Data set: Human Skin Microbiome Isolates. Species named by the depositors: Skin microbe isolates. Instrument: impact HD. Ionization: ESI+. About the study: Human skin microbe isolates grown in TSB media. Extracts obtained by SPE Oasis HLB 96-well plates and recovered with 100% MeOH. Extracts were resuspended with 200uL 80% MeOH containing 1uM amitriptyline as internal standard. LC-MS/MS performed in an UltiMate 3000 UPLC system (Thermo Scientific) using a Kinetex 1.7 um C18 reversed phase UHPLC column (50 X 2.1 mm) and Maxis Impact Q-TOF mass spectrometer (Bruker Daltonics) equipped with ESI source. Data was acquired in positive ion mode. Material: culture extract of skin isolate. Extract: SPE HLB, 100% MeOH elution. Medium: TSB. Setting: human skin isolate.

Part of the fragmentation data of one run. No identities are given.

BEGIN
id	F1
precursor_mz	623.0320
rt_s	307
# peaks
(540.003, 100)
(623.031, 79)
(477.985, 40)
(558.015, 33)
(475.989, 27)
(393.964, 25)
(455.982, 19)
(413.971, 18)
(415.967, 14)
(331.944, 13)
(351.951, 10)
(541.008, 10)
(289.932, 7)
(457.978, 6)
(395.962, 6)
(620.382, 6)
(373.956, 5)
(125.965, 5)
(269.924, 5)
(353.948, 5)
(333.940, 5)
(329.948, 5)
END

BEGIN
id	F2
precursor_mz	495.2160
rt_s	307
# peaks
(495.216, 100)
(105.004, 66)
(211.061, 18)
(439.146, 17)
(327.278, 9)
(475.207, 7)
(478.209, 7)
(457.190, 7)
(419.165, 7)
(168.995, 6)
(195.074, 6)
(171.054, 6)
(401.155, 6)
(167.000, 5)
(127.060, 5)
(373.176, 5)
(110.043, 5)
(493.275, 5)
(106.008, 5)
(285.054, 5)
(437.179, 5)
(154.991, 4)
END

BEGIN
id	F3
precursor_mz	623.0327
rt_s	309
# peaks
(540.004, 100)
(623.032, 78)
(477.986, 39)
(558.014, 33)
(393.964, 26)
(475.990, 25)
(455.981, 21)
(413.970, 18)
(415.965, 12)
(331.944, 12)
(289.931, 10)
(351.952, 10)
(541.006, 9)
(457.978, 6)
(353.947, 6)
(329.948, 6)
(287.935, 6)
(125.965, 6)
(269.924, 5)
(290.916, 5)
(352.935, 4)
(167.980, 4)
END

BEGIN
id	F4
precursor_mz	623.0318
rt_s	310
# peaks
(540.004, 100)
(623.031, 78)
(477.986, 40)
(558.015, 37)
(393.963, 24)
(475.990, 22)
(455.983, 21)
(331.944, 17)
(413.970, 15)
(415.966, 15)
(351.952, 11)
(541.008, 8)
(289.930, 7)
(457.979, 7)
(269.922, 6)
(333.939, 5)
(373.957, 5)
(311.937, 5)
(395.960, 5)
(287.936, 5)
(290.915, 5)
(353.948, 5)
END

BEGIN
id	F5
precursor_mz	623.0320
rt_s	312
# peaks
(540.004, 100)
(623.031, 82)
(477.986, 37)
(558.014, 31)
(393.965, 24)
(475.990, 24)
(455.982, 20)
(415.967, 13)
(413.969, 13)
(331.944, 12)
(541.006, 10)
(351.950, 9)
(289.932, 7)
(457.978, 6)
(353.947, 5)
(291.924, 5)
(395.959, 5)
(287.936, 4)
(329.948, 4)
(269.922, 4)
(333.938, 4)
(373.955, 4)
END

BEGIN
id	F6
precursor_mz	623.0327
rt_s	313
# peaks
(540.005, 100)
(623.031, 80)
(477.986, 38)
(558.014, 34)
(393.963, 24)
(475.990, 24)
(455.983, 23)
(413.970, 18)
(415.966, 16)
(331.945, 13)
(541.006, 10)
(289.930, 9)
(351.952, 8)
(457.976, 7)
(373.956, 6)
(269.923, 6)
(125.965, 6)
(290.917, 5)
(395.958, 5)
(287.934, 5)
(333.941, 5)
(291.927, 5)
END

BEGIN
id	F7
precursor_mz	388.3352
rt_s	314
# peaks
(283.250, 100)
(132.076, 64)
(284.255, 20)
(388.333, 13)
(114.064, 11)
(133.079, 7)
(150.088, 6)
(88.044, 5)
END

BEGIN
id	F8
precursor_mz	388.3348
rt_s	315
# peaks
(283.250, 100)
(132.076, 57)
(284.253, 18)
(388.334, 13)
(114.064, 9)
(133.079, 5)
(88.043, 5)
(150.089, 4)
END

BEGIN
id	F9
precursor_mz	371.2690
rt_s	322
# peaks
(371.267, 100)
(369.418, 41)
(368.416, 37)
(283.248, 18)
(148.988, 14)
(223.032, 9)
(129.078, 7)
(133.078, 5)
(130.976, 5)
(238.102, 5)
END

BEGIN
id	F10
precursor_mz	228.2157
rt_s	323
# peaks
(228.215, 100)
(102.062, 19)
(88.044, 12)
(181.078, 7)
(130.101, 5)
(116.080, 5)
END

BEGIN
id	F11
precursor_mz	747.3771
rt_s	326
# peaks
(747.377, 100)
(194.981, 5)
(730.376, 4)
(489.278, 3)
(537.293, 3)
(569.288, 3)
(568.278, 3)
(691.318, 3)
(211.067, 3)
(195.064, 2)
(538.305, 2)
(584.253, 2)
(493.182, 2)
(731.382, 2)
(353.142, 2)
(535.282, 2)
(534.273, 2)
(517.264, 1)
(518.276, 1)
(520.294, 1)
(519.289, 1)
(263.124, 1)
END

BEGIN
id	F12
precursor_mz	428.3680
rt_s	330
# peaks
(309.268, 100)
(310.271, 17)
(428.367, 10)
(99.015, 4)
END

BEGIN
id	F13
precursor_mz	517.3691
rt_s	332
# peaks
(517.368, 100)
(515.367, 13)
(297.269, 6)
(342.298, 6)
(120.057, 5)
(129.075, 4)
(283.254, 3)
END

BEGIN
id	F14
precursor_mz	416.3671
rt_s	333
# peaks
(283.250, 100)
(297.267, 81)
(284.254, 21)
(298.269, 21)
(416.367, 11)
END

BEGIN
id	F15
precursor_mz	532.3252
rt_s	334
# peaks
(311.284, 100)
(312.287, 29)
(532.331, 22)
(129.075, 12)
(263.128, 10)
(313.290, 10)
(102.061, 10)
(169.113, 8)
(530.349, 7)
(84.050, 7)
(86.066, 6)
END

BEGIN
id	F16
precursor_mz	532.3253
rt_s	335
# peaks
(311.281, 100)
(312.287, 37)
(129.075, 21)
(102.061, 12)
(532.330, 10)
(136.050, 9)
(530.353, 9)
(157.073, 8)
(421.226, 8)
(120.051, 8)
(309.194, 8)
END

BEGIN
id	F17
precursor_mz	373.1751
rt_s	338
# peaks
(195.064, 100)
(138.997, 43)
(153.013, 38)
(161.074, 31)
(162.082, 27)
(159.093, 22)
(117.042, 21)
(131.060, 19)
(179.083, 17)
(119.057, 17)
(178.076, 16)
(133.074, 15)
(145.079, 13)
(191.086, 13)
(149.073, 13)
(373.180, 12)
(193.048, 12)
(153.049, 12)
(167.065, 12)
(105.039, 12)
(98.030, 11)
(181.048, 11)
END

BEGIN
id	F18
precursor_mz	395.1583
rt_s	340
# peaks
(395.156, 100)
(145.076, 9)
END

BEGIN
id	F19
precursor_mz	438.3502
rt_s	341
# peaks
(438.350, 100)
(132.076, 72)
(395.158, 35)
(229.137, 17)
(183.128, 12)
(396.164, 8)
(133.080, 6)
(379.281, 6)
(211.126, 6)
(326.199, 5)
(86.066, 5)
(119.057, 4)
(398.241, 4)
(114.064, 4)
(159.096, 4)
(129.077, 4)
(230.143, 4)
(309.265, 4)
(323.288, 3)
(197.108, 3)
(116.044, 3)
(123.090, 3)
END

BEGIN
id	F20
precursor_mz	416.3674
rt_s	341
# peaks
(311.283, 100)
(132.076, 81)
(312.287, 26)
(416.367, 18)
(114.063, 9)
(150.090, 9)
(133.079, 7)
(88.044, 6)
END

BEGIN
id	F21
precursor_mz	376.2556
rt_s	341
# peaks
(145.077, 100)
(159.094, 43)
(119.058, 43)
(86.028, 20)
(117.042, 20)
(146.080, 14)
(131.060, 13)
(160.098, 7)
(185.113, 7)
(120.062, 5)
(157.078, 5)
END

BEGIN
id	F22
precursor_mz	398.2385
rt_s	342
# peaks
(398.238, 100)
(396.230, 2)
(283.249, 2)
END

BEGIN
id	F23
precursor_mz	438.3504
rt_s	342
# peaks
(438.350, 100)
(132.076, 56)
(379.277, 12)
(145.078, 8)
(119.059, 7)
(229.138, 7)
(133.077, 6)
(183.127, 6)
(98.031, 5)
(159.094, 4)
(376.251, 4)
(88.045, 4)
(326.195, 3)
(163.127, 3)
(114.062, 3)
(395.153, 3)
END

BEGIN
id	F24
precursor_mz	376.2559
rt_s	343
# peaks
(145.077, 100)
(119.058, 63)
(159.094, 43)
(117.043, 25)
(146.080, 16)
(86.028, 15)
(131.059, 13)
(120.062, 7)
(376.256, 6)
(91.023, 5)
(185.112, 5)
(160.097, 5)
(157.077, 5)
END

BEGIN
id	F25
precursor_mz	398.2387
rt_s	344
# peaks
(398.237, 100)
(283.247, 4)
(120.052, 2)
END

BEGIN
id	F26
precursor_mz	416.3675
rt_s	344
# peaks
(311.283, 100)
(132.076, 76)
(312.285, 22)
(416.367, 17)
(114.063, 8)
(133.080, 7)
(88.044, 6)
(150.088, 6)
END

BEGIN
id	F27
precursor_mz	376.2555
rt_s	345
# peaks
(119.058, 100)
(145.077, 89)
(159.094, 49)
(86.029, 18)
(131.060, 16)
(117.043, 16)
(120.060, 12)
(146.080, 12)
(376.254, 8)
(160.097, 7)
(129.046, 6)
(143.060, 5)
(133.075, 4)
END

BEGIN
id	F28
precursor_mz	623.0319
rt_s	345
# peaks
(540.004, 100)
(623.032, 91)
(477.985, 39)
(558.015, 33)
(393.964, 23)
(475.990, 22)
(455.981, 19)
(413.970, 17)
(415.966, 14)
(331.944, 12)
(541.006, 10)
(351.953, 10)
(620.443, 8)
(619.437, 7)
(457.981, 7)
(289.929, 6)
(478.981, 5)
(269.923, 5)
(291.926, 5)
(125.964, 4)
(309.941, 4)
(353.947, 4)
END

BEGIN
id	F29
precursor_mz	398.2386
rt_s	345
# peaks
(398.239, 100)
(283.255, 9)
(297.266, 9)
END

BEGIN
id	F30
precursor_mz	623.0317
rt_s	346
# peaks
(540.004, 100)
(623.032, 80)
(477.985, 38)
(558.015, 35)
(475.990, 25)
(393.964, 22)
(455.982, 20)
(415.966, 15)
(413.968, 13)
(331.943, 12)
(351.952, 11)
(541.005, 10)
(289.931, 8)
(457.979, 7)
(353.946, 5)
(269.925, 5)
(290.915, 5)
(619.439, 5)
(352.937, 4)
(373.957, 4)
END

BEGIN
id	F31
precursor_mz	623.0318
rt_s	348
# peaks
(540.004, 100)
(623.032, 87)
(477.986, 40)
(558.016, 32)
(475.990, 23)
(393.963, 22)
(455.983, 17)
(415.966, 14)
(331.943, 12)
(413.970, 11)
(541.007, 9)
(289.931, 8)
(351.953, 7)
(353.948, 7)
(457.979, 5)
(291.926, 4)
(333.940, 4)
(125.965, 4)
END

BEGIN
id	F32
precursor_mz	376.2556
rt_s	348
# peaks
(145.077, 100)
(119.058, 80)
(159.095, 31)
(117.043, 22)
(204.156, 19)
(133.074, 18)
(146.079, 17)
(86.028, 13)
(187.128, 13)
(120.062, 12)
(131.062, 8)
(376.254, 7)
(245.046, 6)
(145.042, 5)
(230.134, 5)
(190.101, 5)
(301.114, 5)
(91.024, 4)
END

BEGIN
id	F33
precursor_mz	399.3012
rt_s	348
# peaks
(399.301, 100)
(283.251, 10)
(162.072, 3)
(311.287, 3)
END

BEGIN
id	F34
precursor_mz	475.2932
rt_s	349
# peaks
(251.032, 100)
(307.098, 81)
(363.164, 66)
(364.167, 18)
(308.099, 14)
(252.033, 13)
(299.052, 4)
END

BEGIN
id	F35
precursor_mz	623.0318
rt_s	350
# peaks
(540.003, 100)
(623.032, 84)
(477.985, 42)
(558.015, 33)
(475.990, 21)
(393.964, 21)
(455.982, 19)
(413.972, 16)
(415.966, 13)
(541.007, 11)
(351.952, 9)
(331.944, 9)
(457.981, 8)
(289.930, 8)
(353.947, 5)
(395.960, 5)
(333.940, 5)
(373.955, 5)
(287.936, 5)
(329.949, 5)
(311.937, 4)
END

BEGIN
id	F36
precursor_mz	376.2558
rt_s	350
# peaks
(145.076, 100)
(119.059, 93)
(159.094, 46)
(117.042, 19)
(146.080, 19)
(204.155, 18)
(133.075, 15)
(86.029, 11)
(187.127, 10)
(131.059, 8)
(120.064, 8)
(126.065, 7)
(160.098, 6)
(145.041, 6)
(190.105, 5)
(91.023, 5)
(202.105, 5)
(130.059, 4)
(118.047, 4)
END

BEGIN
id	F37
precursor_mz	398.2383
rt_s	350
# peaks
(398.240, 100)
(311.285, 33)
(283.250, 17)
(112.048, 12)
END

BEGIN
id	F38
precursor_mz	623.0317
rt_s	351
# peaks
(540.003, 100)
(623.032, 69)
(477.986, 40)
(558.015, 31)
(393.964, 24)
(455.983, 22)
(475.991, 22)
(413.971, 16)
(331.944, 16)
(415.965, 15)
(351.951, 11)
(457.977, 8)
(541.006, 7)
(289.931, 7)
(290.916, 6)
(287.935, 6)
(395.959, 5)
(373.954, 5)
(391.969, 5)
(311.937, 5)
(309.943, 5)
(353.947, 5)
END

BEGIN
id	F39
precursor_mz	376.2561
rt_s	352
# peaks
(119.058, 100)
(159.095, 73)
(145.077, 72)
(117.042, 25)
(131.059, 15)
(120.062, 14)
(160.096, 14)
(146.081, 12)
(126.065, 12)
(133.075, 10)
(202.104, 9)
(204.158, 8)
(91.024, 8)
(157.073, 7)
(86.031, 6)
(112.047, 6)
(230.135, 6)
(129.043, 6)
(231.137, 5)
(376.253, 5)
END

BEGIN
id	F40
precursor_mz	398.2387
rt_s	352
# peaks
(311.282, 100)
(398.238, 62)
(312.287, 16)
(283.252, 10)
END

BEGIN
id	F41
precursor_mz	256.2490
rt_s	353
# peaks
(256.249, 100)
(88.044, 11)
(130.975, 6)
(158.130, 5)
(91.024, 5)
(102.063, 4)
END

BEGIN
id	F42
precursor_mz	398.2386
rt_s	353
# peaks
(311.284, 100)
(398.241, 21)
(312.282, 8)
(120.052, 5)
(131.058, 5)
END

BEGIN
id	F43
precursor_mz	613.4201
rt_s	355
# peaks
(613.422, 100)
(479.362, 3)
(610.341, 2)
(480.361, 2)
(283.246, 2)
(120.053, 1)
END

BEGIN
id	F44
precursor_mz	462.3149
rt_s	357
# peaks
(462.315, 100)
(350.183, 17)
(351.188, 6)
(299.052, 6)
(223.044, 6)
(226.023, 3)
(352.198, 3)
(460.303, 2)
END

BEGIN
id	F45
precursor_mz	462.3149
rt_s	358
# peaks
(462.314, 100)
(350.185, 14)
(299.050, 4)
(351.188, 3)
(225.026, 3)
(459.346, 2)
END

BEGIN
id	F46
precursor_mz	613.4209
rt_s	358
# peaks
(613.420, 100)
(283.249, 15)
(479.353, 7)
(611.355, 5)
(611.412, 5)
(610.345, 4)
(95.055, 4)
END

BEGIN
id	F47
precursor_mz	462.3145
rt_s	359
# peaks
(462.314, 100)
(350.183, 15)
(299.050, 6)
(459.355, 6)
(351.187, 5)
(225.030, 3)
(459.318, 2)
END

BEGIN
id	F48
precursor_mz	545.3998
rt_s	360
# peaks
(545.400, 100)
(267.115, 2)
(163.087, 2)
(409.111, 1)
END

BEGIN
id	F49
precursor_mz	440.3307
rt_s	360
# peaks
(152.047, 100)
(180.045, 86)
(311.282, 62)
(325.300, 56)
(181.030, 24)
(229.138, 20)
(183.128, 14)
(153.051, 13)
(109.035, 8)
(109.073, 8)
(70.031, 7)
(326.194, 7)
(312.291, 6)
(98.031, 6)
(153.032, 6)
(129.077, 6)
(182.067, 5)
END

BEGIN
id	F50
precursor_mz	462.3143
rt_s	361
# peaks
(462.314, 100)
(459.350, 21)
(350.183, 16)
(299.049, 7)
(351.189, 6)
(120.054, 5)
(225.030, 5)
(171.117, 4)
(459.296, 4)
END

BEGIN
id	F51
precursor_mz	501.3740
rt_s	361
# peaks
(501.373, 100)
END

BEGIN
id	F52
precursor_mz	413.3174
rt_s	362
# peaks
(413.318, 100)
(311.283, 91)
(312.286, 11)
(313.292, 4)
END

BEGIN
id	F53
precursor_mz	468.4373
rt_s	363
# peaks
(368.343, 100)
(311.283, 60)
(369.345, 27)
(468.434, 25)
(312.287, 24)
(328.310, 15)
(102.062, 5)
(84.050, 5)
(394.355, 5)
(412.371, 4)
(465.325, 4)
END

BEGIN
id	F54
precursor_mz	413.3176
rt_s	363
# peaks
(413.317, 100)
(311.283, 89)
(312.287, 21)
END

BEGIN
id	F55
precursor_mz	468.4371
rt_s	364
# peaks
(368.345, 100)
(311.284, 80)
(468.436, 52)
(369.347, 30)
(312.286, 19)
(102.062, 17)
(328.312, 8)
(111.052, 5)
END

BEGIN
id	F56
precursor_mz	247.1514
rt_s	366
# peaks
(124.061, 100)
(154.051, 27)
(148.065, 23)
(120.054, 17)
(98.030, 12)
(125.065, 12)
(107.030, 10)
(153.041, 5)
END

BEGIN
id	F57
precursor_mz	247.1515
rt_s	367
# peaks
(124.060, 100)
(148.063, 24)
(154.053, 23)
(107.033, 18)
(120.054, 16)
(153.043, 11)
(165.094, 9)
(83.029, 8)
(98.030, 8)
(121.054, 6)
(172.094, 6)
(131.026, 5)
(70.029, 5)
END

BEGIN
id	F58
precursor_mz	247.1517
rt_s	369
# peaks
(124.060, 100)
(154.049, 39)
(148.062, 37)
(120.052, 26)
(98.031, 14)
(107.032, 9)
(153.044, 8)
(125.062, 5)
END

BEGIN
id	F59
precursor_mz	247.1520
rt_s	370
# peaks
(124.060, 100)
(148.063, 44)
(120.054, 32)
(154.051, 29)
(98.030, 14)
(107.029, 9)
(70.030, 7)
(172.091, 6)
(155.053, 6)
END

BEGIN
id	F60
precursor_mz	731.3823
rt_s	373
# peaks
(731.382, 100)
(184.053, 14)
(520.298, 7)
(714.381, 6)
(675.322, 3)
(521.303, 3)
(211.061, 2)
(715.387, 2)
(194.985, 2)
(676.325, 2)
(677.324, 1)
(729.576, 1)
(716.381, 1)
(658.314, 1)
(518.277, 1)
(195.065, 1)
(481.247, 1)
(538.311, 1)
(512.203, 1)
(522.299, 1)
END

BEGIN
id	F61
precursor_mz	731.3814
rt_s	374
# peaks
(731.383, 100)
(184.053, 15)
(714.379, 8)
(520.298, 7)
(675.316, 5)
(715.381, 5)
(676.328, 3)
(521.299, 3)
(211.062, 3)
(716.369, 2)
(195.063, 2)
(677.317, 1)
(194.984, 1)
(658.317, 1)
(511.201, 1)
(464.231, 1)
(522.302, 1)
(462.220, 1)
(481.233, 1)
(537.309, 1)
(323.189, 1)
(619.262, 1)
END

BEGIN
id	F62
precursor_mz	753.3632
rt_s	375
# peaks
(753.363, 100)
(360.182, 9)
(263.127, 7)
(579.539, 6)
(184.053, 6)
(750.540, 4)
END

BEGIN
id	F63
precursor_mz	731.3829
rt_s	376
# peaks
(184.053, 100)
(731.383, 35)
(194.984, 13)
(185.056, 8)
END
